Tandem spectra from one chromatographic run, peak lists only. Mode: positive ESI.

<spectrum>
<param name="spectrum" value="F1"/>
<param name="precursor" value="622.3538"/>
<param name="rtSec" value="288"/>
<moz>510.1918 566.2543 509.1879 454.1292 223.0531 453.1253 336.1818 279.1158 280.1197 565.2507</moz>
<rel>100 71 33 26 17 15 15 13 11 11</rel>
</spectrum>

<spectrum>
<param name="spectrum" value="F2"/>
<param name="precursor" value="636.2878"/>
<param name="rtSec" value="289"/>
<moz>510.2012 454.1225 622.2971 566.2589 622.3230 434.1690 280.1156 509.1880 621.2999 279.1227</moz>
<rel>100 53 50 45 37 33 28 21 21 16</rel>
</spectrum>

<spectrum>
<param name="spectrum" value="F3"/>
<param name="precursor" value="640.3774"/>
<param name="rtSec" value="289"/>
<moz>623.3184 511.1945 567.2573 510.1919 566.2541 455.1316 622.3177 454.1289 336.1825</moz>
<rel>100 30 29 17 8 7 7 6 4</rel>
</spectrum>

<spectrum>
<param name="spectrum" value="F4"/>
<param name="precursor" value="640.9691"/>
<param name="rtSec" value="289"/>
<moz>623.3194 624.3234 511.1924 567.2567 510.1917 512.1981 568.2593 455.1303 566.2531</moz>
<rel>100 70 27 20 11 11 9 7 5</rel>
</spectrum>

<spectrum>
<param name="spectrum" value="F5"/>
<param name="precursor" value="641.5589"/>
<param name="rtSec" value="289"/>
<moz>624.3221 512.1958 568.2589 511.1921 567.2555</moz>
<rel>100 16 15 10 5</rel>
</spectrum>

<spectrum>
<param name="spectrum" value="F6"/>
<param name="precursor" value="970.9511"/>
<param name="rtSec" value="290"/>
<moz>621.3161 638.3353 683.2419 622.3156 565.2692 970.9525 565.2399 509.1940 660.3920 509.1789</moz>
<rel>100 41 35 14 10 9 9 6 5 4</rel>
</spectrum>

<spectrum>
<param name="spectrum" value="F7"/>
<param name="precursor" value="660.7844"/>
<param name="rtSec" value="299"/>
<moz>660.7821 627.1578 600.4336 625.4642 652.2778</moz>
<rel>100 55 46 24 8</rel>
</spectrum>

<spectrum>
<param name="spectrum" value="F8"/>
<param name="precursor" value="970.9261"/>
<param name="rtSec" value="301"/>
<moz>621.3112 683.2330 638.3312 565.2514 509.1995 683.2579 350.3258 385.2724 638.3656</moz>
<rel>100 30 27 23 19 11 7 6 4</rel>
</spectrum>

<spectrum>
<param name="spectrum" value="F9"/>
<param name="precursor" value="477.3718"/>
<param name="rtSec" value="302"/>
<moz>477.3699 59.0623 335.1760 417.1651 460.2956 442.3192 279.1184 416.9763 215.1424 380.3336</moz>
<rel>100 58 14 14 9 6 3 3 3 3</rel>
</spectrum>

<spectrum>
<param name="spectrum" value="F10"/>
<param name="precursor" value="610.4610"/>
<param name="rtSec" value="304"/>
<moz>431.3894 165.0911 593.4409 355.0700</moz>
<rel>100 27 12 6</rel>
</spectrum>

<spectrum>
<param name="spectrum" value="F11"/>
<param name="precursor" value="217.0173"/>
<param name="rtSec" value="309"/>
<moz>217.0186 173.0842 155.0695 133.9755 175.9856 111.0420 98.9772 158.0134 83.0495 89.0640</moz>
<rel>100 25 12 7 5 4 4 3 3 2</rel>
</spectrum>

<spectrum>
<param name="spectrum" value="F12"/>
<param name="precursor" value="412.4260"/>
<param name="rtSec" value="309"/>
<moz>395.2722 412.4276 59.0628 367.3764 232.9783 293.0203 218.0249 217.0164 175.1258 167.0432</moz>
<rel>100 50 50 14 14 13 11 11 10 6</rel>
</spectrum>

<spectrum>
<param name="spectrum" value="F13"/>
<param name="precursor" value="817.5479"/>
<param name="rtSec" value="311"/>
<moz>817.5513 688.4012 744.4603 632.3364 219.1742 576.2712 800.5239 163.1122 470.2350 757.5356</moz>
<rel>100 67 25 25 15 14 8 7 7 6</rel>
</spectrum>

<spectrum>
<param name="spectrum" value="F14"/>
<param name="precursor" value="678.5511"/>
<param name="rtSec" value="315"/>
<moz>678.5525 184.0739 186.0788 185.0770 187.0806</moz>
<rel>100 23 11 9 1</rel>
</spectrum>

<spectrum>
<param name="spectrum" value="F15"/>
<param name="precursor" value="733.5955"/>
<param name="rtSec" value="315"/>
<moz>675.5433 733.5980 184.0735</moz>
<rel>100 23 22</rel>
</spectrum>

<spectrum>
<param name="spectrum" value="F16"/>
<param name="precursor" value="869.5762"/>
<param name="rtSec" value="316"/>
<moz>675.5463 869.5743 184.0733</moz>
<rel>100 21 18</rel>
</spectrum>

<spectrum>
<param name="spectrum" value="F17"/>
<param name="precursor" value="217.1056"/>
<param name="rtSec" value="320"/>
<moz>217.1081 155.0700 173.0786 199.0928 98.9750 83.0500 111.0470 175.9892 115.9643 157.0139</moz>
<rel>100 50 20 16 14 12 12 8 8 6</rel>
</spectrum>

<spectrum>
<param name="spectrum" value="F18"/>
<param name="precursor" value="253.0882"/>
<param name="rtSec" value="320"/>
<moz>195.0363 116.9677 59.0630 253.0888 134.9795</moz>
<rel>100 64 42 11 5</rel>
</spectrum>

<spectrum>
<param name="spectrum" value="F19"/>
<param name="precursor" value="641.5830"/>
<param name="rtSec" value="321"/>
<moz>641.5822 195.0405 624.3095 59.0623 116.9722 59.0733</moz>
<rel>100 16 11 9 4 2</rel>
</spectrum>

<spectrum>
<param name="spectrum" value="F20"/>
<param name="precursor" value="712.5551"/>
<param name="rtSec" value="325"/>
<moz>701.5652 664.4705 184.0719 59.0624 540.4802 653.4681 500.4781 702.5620 518.4824</moz>
<rel>100 54 49 30 27 8 6 4 4</rel>
</spectrum>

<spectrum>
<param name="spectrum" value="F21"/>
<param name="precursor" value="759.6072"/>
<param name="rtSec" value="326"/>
<moz>701.5595 184.0736</moz>
<rel>100 30</rel>
</spectrum>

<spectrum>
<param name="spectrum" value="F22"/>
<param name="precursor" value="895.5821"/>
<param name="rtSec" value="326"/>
<moz>701.5580 895.5887 184.0731</moz>
<rel>100 18 16</rel>
</spectrum>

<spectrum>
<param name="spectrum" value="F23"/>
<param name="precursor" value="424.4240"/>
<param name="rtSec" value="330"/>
<moz>59.0624 424.4299 364.2575 239.1498 407.3374 133.0847 407.2338 89.0582 407.3061 407.3587</moz>
<rel>100 41 19 16 12 9 8 7 5 4</rel>
</spectrum>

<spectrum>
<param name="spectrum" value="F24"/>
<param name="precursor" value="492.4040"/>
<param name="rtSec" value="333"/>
<moz>429.3729 475.2994 363.1743 419.2325 307.1117 447.3497 251.0493 165.0895 457.3324</moz>
<rel>100 60 51 34 28 25 21 6 6</rel>
</spectrum>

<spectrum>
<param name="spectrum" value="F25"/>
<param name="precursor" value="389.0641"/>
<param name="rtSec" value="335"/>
<moz>195.0363 116.9678 371.0563</moz>
<rel>100 24 20</rel>
</spectrum>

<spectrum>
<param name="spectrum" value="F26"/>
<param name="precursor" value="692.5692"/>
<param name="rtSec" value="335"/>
<moz>692.5680 184.0742 185.0777 186.0777 187.0829</moz>
<rel>100 25 11 8 3</rel>
</spectrum>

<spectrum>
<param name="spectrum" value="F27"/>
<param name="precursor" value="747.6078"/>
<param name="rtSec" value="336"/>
<moz>689.5614 184.0734 747.6093</moz>
<rel>100 33 27</rel>
</spectrum>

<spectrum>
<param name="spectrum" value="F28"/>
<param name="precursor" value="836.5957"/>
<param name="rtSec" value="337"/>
<moz>778.5358 836.5958 184.0716</moz>
<rel>100 22 15</rel>
</spectrum>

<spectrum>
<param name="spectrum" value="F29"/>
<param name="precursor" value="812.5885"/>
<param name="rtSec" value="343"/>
<moz>754.5358 812.5924 184.0737 219.1751</moz>
<rel>100 25 16 9</rel>
</spectrum>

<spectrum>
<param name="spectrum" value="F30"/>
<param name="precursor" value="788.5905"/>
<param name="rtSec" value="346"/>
<moz>730.5377 788.5914 184.0732</moz>
<rel>100 22 15</rel>
</spectrum>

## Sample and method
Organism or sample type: Homo sapiens
Treatment: aromatase inhibitor therapy
Clinical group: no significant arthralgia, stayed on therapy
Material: serum
Method: positive mode
Time: 3 months
Title: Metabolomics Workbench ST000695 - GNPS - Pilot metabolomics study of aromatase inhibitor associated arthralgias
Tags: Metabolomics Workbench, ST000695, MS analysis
